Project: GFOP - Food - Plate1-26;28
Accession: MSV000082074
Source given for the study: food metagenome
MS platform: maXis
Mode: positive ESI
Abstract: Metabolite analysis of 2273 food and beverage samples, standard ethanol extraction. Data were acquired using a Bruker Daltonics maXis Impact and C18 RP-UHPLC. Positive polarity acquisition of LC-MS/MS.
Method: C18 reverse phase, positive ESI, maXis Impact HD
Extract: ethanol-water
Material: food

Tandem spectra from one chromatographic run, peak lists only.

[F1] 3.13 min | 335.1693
86.097 (7)
103.054 (6)
110.070 (68)
115.050 (14)
120.080 (100)
121.082 (6)
136.038 (14)
139.049 (8)
153.064 (13)
155.091 (9)
156.078 (8)
157.059 (16)
158.090 (18)
166.059 (15)
175.118 (42)
176.112 (6)
185.053 (11)
186.090 (19)
187.141 (16)
231.110 (8)
249.119 (7)
252.145 (11)
278.120 (6)
295.151 (18)
311.101 (7)
312.177 (28)
313.180 (6)
328.126 (9)

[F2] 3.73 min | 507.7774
86.096 (19)
129.065 (3)
130.063 (17)
132.079 (15)
143.117 (5)
157.132 (31)
158.090 (7)
159.090 (100)
160.095 (10)
170.059 (27)
171.063 (4)
175.118 (11)
185.128 (6)
199.086 (4)
227.080 (9)
229.092 (4)
244.106 (8)
270.121 (4)
298.119 (4)
314.180 (4)
328.197 (5)
385.221 (5)
402.243 (3)
407.203 (16)
407.704 (8)
428.231 (4)
442.241 (6)
459.272 (3)

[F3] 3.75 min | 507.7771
86.096 (17)
116.070 (4)
120.078 (15)
130.065 (12)
132.081 (12)
136.073 (6)
143.116 (6)
157.132 (22)
158.091 (8)
158.136 (5)
159.091 (100)
160.093 (16)
170.060 (22)
175.117 (17)
185.125 (7)
201.096 (6)
227.079 (12)
229.092 (9)
244.106 (6)
251.100 (10)
271.176 (5)
300.131 (6)
314.181 (7)
385.218 (6)
407.199 (11)
407.702 (5)
442.240 (5)
459.266 (5)

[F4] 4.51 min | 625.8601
393.970 (2)
455.979 (3)
477.989 (2)
478.986 (3)
540.005 (8)
541.009 (9)
558.014 (2)
559.018 (5)
622.028 (34)
623.032 (100)
624.034 (17)

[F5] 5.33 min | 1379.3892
219.134 (17)
258.145 (14)
359.196 (17)
377.200 (18)
425.237 (50)
426.241 (21)
453.235 (85)
454.237 (30)
478.252 (37)
479.252 (13)
566.318 (100)
567.323 (22)
613.327 (14)
626.318 (17)
670.349 (18)
694.377 (26)
695.378 (13)
751.399 (67)
752.401 (33)
763.386 (19)
864.487 (43)
865.490 (20)
876.469 (13)
965.533 (30)
966.527 (16)
1004.537 (24)
1005.522 (13)
1235.659 (13)

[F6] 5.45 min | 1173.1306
86.098 (17)
189.122 (12)
228.131 (8)
299.170 (15)
340.149 (13)
372.188 (9)
398.206 (8)
413.218 (8)
425.238 (67)
426.242 (17)
453.233 (100)
454.237 (31)
499.250 (8)
566.316 (59)
567.322 (17)
572.350 (9)
673.401 (13)
694.377 (18)
751.400 (44)
752.406 (20)
864.485 (21)
865.483 (9)
930.543 (19)
931.546 (11)
965.520 (16)
966.542 (10)
1031.588 (16)
1032.584 (13)

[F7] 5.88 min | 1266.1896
86.096 (15)
189.121 (29)
340.145 (18)
386.204 (21)
398.240 (17)
425.235 (41)
443.223 (18)
453.233 (100)
473.266 (27)
499.289 (15)
538.325 (16)
566.317 (77)
567.323 (27)
574.320 (30)
613.329 (20)
684.366 (16)
694.372 (17)
751.397 (44)
752.407 (19)
797.446 (21)
801.448 (34)
864.482 (29)
865.485 (20)
872.487 (31)
965.527 (16)
966.544 (15)
1129.624 (22)
1235.668 (21)

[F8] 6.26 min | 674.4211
186.075 (2)
201.091 (14)
202.101 (4)
245.082 (100)
246.085 (15)
247.077 (6)

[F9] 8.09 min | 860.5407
95.085 (3)
109.101 (2)
121.101 (3)
123.117 (4)
263.236 (7)
264.242 (2)
283.018 (18)
284.019 (4)
285.022 (2)
319.263 (2)
337.274 (6)
575.497 (2)
599.503 (100)
600.507 (48)
601.514 (14)
602.517 (3)
856.504 (2)
857.507 (4)

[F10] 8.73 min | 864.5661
95.087 (6)
109.099 (4)
123.116 (2)
146.980 (4)
245.223 (2)
263.233 (4)
265.248 (5)
267.267 (4)
599.501 (8)
600.507 (31)
601.515 (23)
602.509 (7)
603.535 (100)
604.538 (45)
605.542 (11)
619.472 (2)
743.464 (2)
744.471 (5)
802.539 (4)
803.538 (6)
804.533 (2)

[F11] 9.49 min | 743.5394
81.070 (3)
95.085 (4)
109.100 (3)
120.968 (2)
123.118 (3)
135.116 (2)
149.129 (2)
164.009 (5)
184.073 (26)
263.238 (8)
265.250 (2)
306.277 (7)
307.276 (3)
308.295 (8)
337.273 (4)
339.290 (5)
575.503 (6)
576.508 (3)
577.506 (3)
599.503 (25)
600.505 (11)
601.518 (100)
602.518 (27)
603.526 (11)
604.542 (3)
697.464 (3)
740.511 (4)
743.531 (3)

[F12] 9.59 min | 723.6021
723.602 (100)

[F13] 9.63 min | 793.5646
146.981 (14)
184.072 (100)
185.075 (8)
186.076 (4)
465.236 (2)
599.505 (6)
600.509 (3)
621.485 (15)
622.501 (4)
623.489 (2)
745.476 (11)
746.480 (5)
747.487 (2)
782.573 (14)
783.575 (8)
784.570 (2)

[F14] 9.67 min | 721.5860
95.084 (2)
109.100 (2)
110.102 (2)
138.136 (2)
239.235 (4)
240.239 (5)
263.236 (2)
264.240 (2)
307.280 (4)
314.281 (3)
339.277 (2)
575.506 (10)
576.507 (30)
577.511 (100)
578.512 (18)
579.512 (3)
621.489 (4)
719.451 (2)
721.585 (48)

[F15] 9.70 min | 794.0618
86.095 (3)
146.980 (17)
184.072 (100)
185.075 (5)
263.239 (2)
502.324 (3)
599.505 (8)
600.509 (3)
621.486 (16)
622.488 (6)
745.482 (11)
746.478 (7)
747.491 (2)
782.566 (8)
783.573 (8)
784.573 (3)
786.592 (2)

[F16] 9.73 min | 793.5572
124.999 (2)
146.981 (15)
184.072 (100)
185.075 (11)
186.075 (4)
187.083 (2)
599.504 (5)
600.499 (3)
621.485 (8)
622.495 (3)
623.494 (2)
745.479 (10)
746.480 (5)
782.569 (11)
783.576 (4)
784.583 (2)

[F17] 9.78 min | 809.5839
86.097 (13)
146.981 (100)
147.984 (5)
148.983 (5)
164.991 (9)
184.072 (25)
265.251 (7)
502.330 (9)
504.346 (7)
599.503 (6)
600.510 (10)
601.510 (10)
603.535 (24)
604.542 (7)
621.486 (8)
622.491 (18)
623.495 (25)
625.518 (54)
626.519 (19)
746.484 (13)
747.487 (24)
748.494 (5)
749.509 (46)
750.518 (24)
805.557 (18)
806.560 (36)
807.566 (11)
809.589 (31)

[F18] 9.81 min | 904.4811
184.074 (11)
283.994 (4)
303.987 (6)
305.980 (100)
306.982 (11)
307.985 (7)
599.511 (4)
600.508 (3)
603.541 (5)
904.478 (44)

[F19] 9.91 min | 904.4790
104.106 (4)
184.069 (5)
284.002 (4)
303.986 (4)
305.979 (100)
306.978 (16)
307.975 (3)
575.497 (3)
599.497 (3)
603.532 (5)
604.535 (2)
738.503 (2)
802.544 (2)
805.562 (2)
902.481 (3)
904.479 (40)

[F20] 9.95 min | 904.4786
146.985 (4)
184.071 (5)
268.001 (3)
283.994 (3)
284.992 (2)
289.983 (3)
303.986 (8)
305.980 (100)
306.980 (15)
307.985 (4)
599.499 (2)
603.541 (4)
738.507 (3)
760.478 (2)
902.476 (3)
904.478 (49)

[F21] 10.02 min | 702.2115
149.043 (13)
167.054 (12)
223.061 (42)
225.043 (27)
266.995 (9)
281.050 (10)
285.009 (31)
299.062 (69)
300.062 (9)
301.057 (8)
341.017 (9)
355.069 (100)
356.069 (32)
357.066 (21)
359.028 (50)
360.026 (16)
361.029 (8)
371.101 (28)
372.103 (8)
384.326 (23)
385.328 (8)
401.346 (7)
429.087 (27)
430.087 (12)
577.517 (11)
601.518 (17)
603.535 (26)
604.533 (14)

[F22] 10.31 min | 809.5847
146.980 (100)
164.991 (5)
184.072 (15)
265.246 (3)
467.250 (7)
468.256 (3)
599.506 (4)
600.513 (5)
601.502 (3)
603.535 (29)
604.540 (12)
622.495 (10)
623.489 (6)
625.512 (43)
626.520 (24)
627.524 (8)
685.604 (3)
745.487 (4)
746.490 (4)
747.486 (11)
749.511 (58)
750.519 (23)
804.557 (4)
805.555 (6)
806.555 (15)
807.555 (8)
809.584 (40)

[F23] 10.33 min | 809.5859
86.096 (9)
146.981 (100)
147.983 (4)
148.985 (4)
164.990 (6)
184.072 (9)
467.253 (9)
599.495 (4)
600.504 (6)
601.513 (4)
603.537 (35)
604.538 (10)
622.493 (11)
623.490 (11)
625.517 (61)
626.521 (25)
627.519 (9)
745.476 (4)
746.484 (6)
747.487 (7)
748.487 (4)
749.508 (59)
750.511 (27)
751.520 (8)
804.549 (5)
805.556 (9)
806.563 (11)
809.587 (58)

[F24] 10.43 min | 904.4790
146.978 (3)
184.068 (2)
286.985 (3)
289.989 (3)
303.991 (4)
305.979 (100)
306.983 (14)
307.980 (7)
599.506 (4)
600.506 (2)
603.538 (4)
604.518 (2)
904.479 (42)

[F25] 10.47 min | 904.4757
104.106 (5)
146.977 (2)
268.004 (4)
283.999 (3)
284.998 (2)
286.993 (4)
288.979 (2)
289.987 (2)
303.982 (4)
305.980 (100)
306.982 (15)
307.988 (4)
599.502 (6)
603.532 (3)
626.262 (2)
902.476 (3)
904.479 (43)

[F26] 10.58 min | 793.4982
184.072 (32)
185.076 (6)
186.077 (5)
190.903 (3)
195.002 (100)
196.007 (4)
513.261 (6)
599.502 (17)
600.511 (10)
621.486 (15)
622.495 (8)
745.477 (3)
786.605 (3)
793.508 (26)

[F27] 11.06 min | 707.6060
205.067 (1)
578.523 (1)
705.596 (1)
707.607 (100)

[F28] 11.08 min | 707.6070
705.493 (1)
705.594 (6)
707.607 (100)

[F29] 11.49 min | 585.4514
529.393 (3)
585.448 (100)

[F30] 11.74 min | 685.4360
685.436 (100)
685.630 (1)

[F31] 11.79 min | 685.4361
685.436 (100)

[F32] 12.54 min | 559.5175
559.387 (4)
559.429 (6)
559.518 (100)
